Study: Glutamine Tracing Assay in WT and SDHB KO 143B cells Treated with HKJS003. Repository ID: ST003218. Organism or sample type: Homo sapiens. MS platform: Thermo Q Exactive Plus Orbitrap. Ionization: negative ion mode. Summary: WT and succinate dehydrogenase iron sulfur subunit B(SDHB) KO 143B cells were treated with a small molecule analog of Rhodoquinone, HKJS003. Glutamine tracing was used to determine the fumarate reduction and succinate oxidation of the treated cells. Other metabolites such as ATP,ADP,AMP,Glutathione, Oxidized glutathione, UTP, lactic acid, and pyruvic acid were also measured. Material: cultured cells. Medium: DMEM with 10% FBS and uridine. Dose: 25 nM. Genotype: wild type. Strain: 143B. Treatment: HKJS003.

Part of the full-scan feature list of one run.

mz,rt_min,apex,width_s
146.046,16.09,1.5e5,19
126.019,16.09,1.4e5,62
181.072,16.09,1.4e5,10
72.992,16.09,1.3e5,13
180.041,16.09,1.3e5,13
258.100,16.09,1.2e5,10
239.105,16.09,1.2e5,12
227.068,16.09,1.2e5,10
167.045,16.09,1.2e5,23
139.014,16.09,1.2e5,17
234.100,16.09,1.1e5,10
217.084,16.09,1.1e5,17
192.089,16.09,1.0e5,7
209.068,16.09,9.9e4,17
204.052,16.09,9.6e4,13
168.077,16.09,9.6e4,19
197.058,16.09,9.4e4,17
137.071,16.09,9.1e4,17
227.105,16.09,9.1e4,19
139.061,16.09,9.0e4,20
165.030,16.09,8.8e4,12
235.084,16.09,8.6e4,10
245.079,16.09,8.3e4,9
201.041,16.09,8.1e4,17
123.067,16.09,8.0e4,9
195.052,16.09,8.0e4,7
192.041,16.09,7.9e4,16
208.072,16.09,7.6e4,7
214.109,16.09,7.5e4,7
147.019,16.09,7.5e4,9
190.081,16.09,7.4e4,14
221.104,16.09,7.2e4,7
206.057,16.09,7.2e4,10
228.053,16.09,6.9e4,4
245.116,16.09,6.2e4,4
148.070,16.09,6.2e4,9
265.085,16.09,6.2e4,9
233.104,16.09,5.7e4,12
269.080,16.09,5.6e4,7
272.116,16.09,5.6e4,6
244.121,16.09,5.5e4,7
160.062,16.11,3.2e5,17
149.035,16.11,2.7e5,19
183.067,16.11,2.6e5,19
133.059,16.11,2.6e5,20
204.089,16.11,2.4e5,19
143.036,16.11,2.2e5,10
172.051,16.11,2.0e5,19
155.036,16.11,1.9e5,16
115.029,16.11,1.6e5,17
215.093,16.11,1.4e5,35
182.047,16.11,1.3e5,13
178.073,16.11,1.3e5,13
174.030,16.11,1.2e5,10
206.068,16.11,1.2e5,19
215.057,16.11,1.1e5,19
187.073,16.11,1.1e5,16
164.057,16.11,1.1e5,10
218.104,16.11,1.1e5,19
186.042,16.11,1.1e5,12
242.068,16.11,9.6e4,10
96.019,16.11,9.1e4,7
269.116,16.11,8.8e4,12
141.020,16.11,8.5e4,7
207.052,16.11,8.1e4,16
238.073,16.11,7.4e4,13
166.025,16.11,7.4e4,13
171.031,16.11,7.3e4,7
198.042,16.11,6.5e4,10
202.062,16.11,6.4e4,6
195.067,16.11,6.3e4,7
149.071,16.11,6.0e4,14
296.127,16.11,5.9e4,9
193.073,16.13,3.4e5,19
98.035,16.13,3.3e5,17
110.043,16.13,2.8e5,19
151.062,16.13,2.4e5,19
162.078,16.13,2.3e5,19
76.003,16.13,2.2e5,13
118.004,16.13,1.9e5,12
94.040,16.13,1.6e5,19
124.014,16.13,1.3e5,17
137.054,16.13,1.3e5,17
112.003,16.13,1.2e5,14
153.066,16.13,1.1e5,19
149.082,16.13,9.8e4,17
108.027,16.13,9.2e4,9
231.100,16.13,8.9e4,17
216.052,16.13,8.5e4,16
165.066,16.13,8.2e4,35
187.081,16.13,7.8e4,7
257.080,16.13,7.3e4,12
148.014,16.13,6.8e4,9
223.083,16.13,6.6e4,10
131.061,16.13,6.5e4,6
188.065,16.13,6.3e4,22
175.025,16.13,6.2e4,9
169.061,16.13,6.0e4,9
156.041,16.16,1.1e5,13
106.044,16.16,9.0e4,4
121.059,16.16,8.4e4,7
102.018,16.16,7.5e4,9
141.055,16.18,7.9e4,19
117.020,16.23,2.5e5,4
180.989,16.23,5.6e4,17
94.003,16.42,3.2e5,4
104.024,16.42,1.1e5,9
72.992,16.42,7.3e4,7
168.077,16.42,5.6e4,6
117.020,16.45,1.8e5,6
220.084,16.45,7.4e4,4
